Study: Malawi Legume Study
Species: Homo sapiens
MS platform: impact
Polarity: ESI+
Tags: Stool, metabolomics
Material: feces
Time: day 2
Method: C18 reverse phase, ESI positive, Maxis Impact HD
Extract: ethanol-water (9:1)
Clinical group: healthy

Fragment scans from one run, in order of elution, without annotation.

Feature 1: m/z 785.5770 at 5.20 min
strong (>30%): 357.271
medium (5-30%): 375.282 358.275
weak (<5%): 376.285 359.277 339.260 275.194 195.134 175.144

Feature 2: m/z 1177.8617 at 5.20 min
strong (>30%): 785.577 357.272
medium (5-30%): 786.581 375.282 358.275
weak (<5%): 787.586 359.281 339.262

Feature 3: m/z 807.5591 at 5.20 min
strong (>30%): 433.281 415.273 357.273
medium (5-30%): 450.253 449.248 434.285 431.244 416.281 358.272
weak (<5%): 807.558 805.513 467.255 413.230 243.206 161.129

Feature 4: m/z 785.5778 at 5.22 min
strong (>30%): 357.272
medium (5-30%): 375.283 358.272 161.129
weak (<5%): 785.580 393.291 339.264 275.196 215.175 195.135

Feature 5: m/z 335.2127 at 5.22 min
strong (>30%): 335.214
weak (<5%): 313.165 299.824 291.216 289.040 221.093 213.043 199.145 185.002 181.100 168.859 157.013 149.130 149.055 137.092 131.072 95.086 85.025

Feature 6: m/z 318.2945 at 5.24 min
strong (>30%): 318.295
medium (5-30%): 315.065 301.097 300.287 298.291 291.079 287.129 282.276 280.213 243.955 197.977 179.019 177.007 167.984 150.895 137.133 129.087 121.102

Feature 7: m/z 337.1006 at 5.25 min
strong (>30%): 337.097
medium (5-30%): 335.218
weak (<5%): 330.753 318.171 317.717 317.676 315.115 301.207 294.140 276.071 259.201 244.984 241.073 203.110 202.127 180.131 140.989 137.098

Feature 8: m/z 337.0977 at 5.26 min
strong (>30%): 337.097
medium (5-30%): 335.213 318.170 297.050 144.073 97.989 83.025
weak (<5%): 298.113 296.144 273.218 203.992 196.065 194.955 189.167 178.015 170.995 151.970 109.099

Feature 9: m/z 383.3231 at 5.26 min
strong (>30%): 383.322
medium (5-30%): 381.239 381.109 367.172 365.309 323.110 242.193 231.166 215.174 187.143 177.159 175.116 163.145 161.128 154.176 133.102 131.086 127.109

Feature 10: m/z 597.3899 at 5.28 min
strong (>30%): 385.341 367.326 141.014
medium (5-30%): 543.351 508.438 485.708 386.339 368.333 367.290 256.204 254.197 215.174 205.186 203.173 191.174 187.144 159.028 81.068

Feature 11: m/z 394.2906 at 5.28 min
strong (>30%): 394.286
medium (5-30%): 392.275 279.046 229.075 133.096 131.971 107.083 95.084 85.026
weak (<5%): 392.245 318.157 279.153 276.023 157.049 137.100 129.082 117.064 114.059

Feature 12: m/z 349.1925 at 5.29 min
strong (>30%): 349.191
medium (5-30%): 318.134 311.255 295.214 261.215 238.218 238.114 230.058 219.197 207.012 203.105 163.144 141.068 140.049 136.063 127.070 122.104 79.052
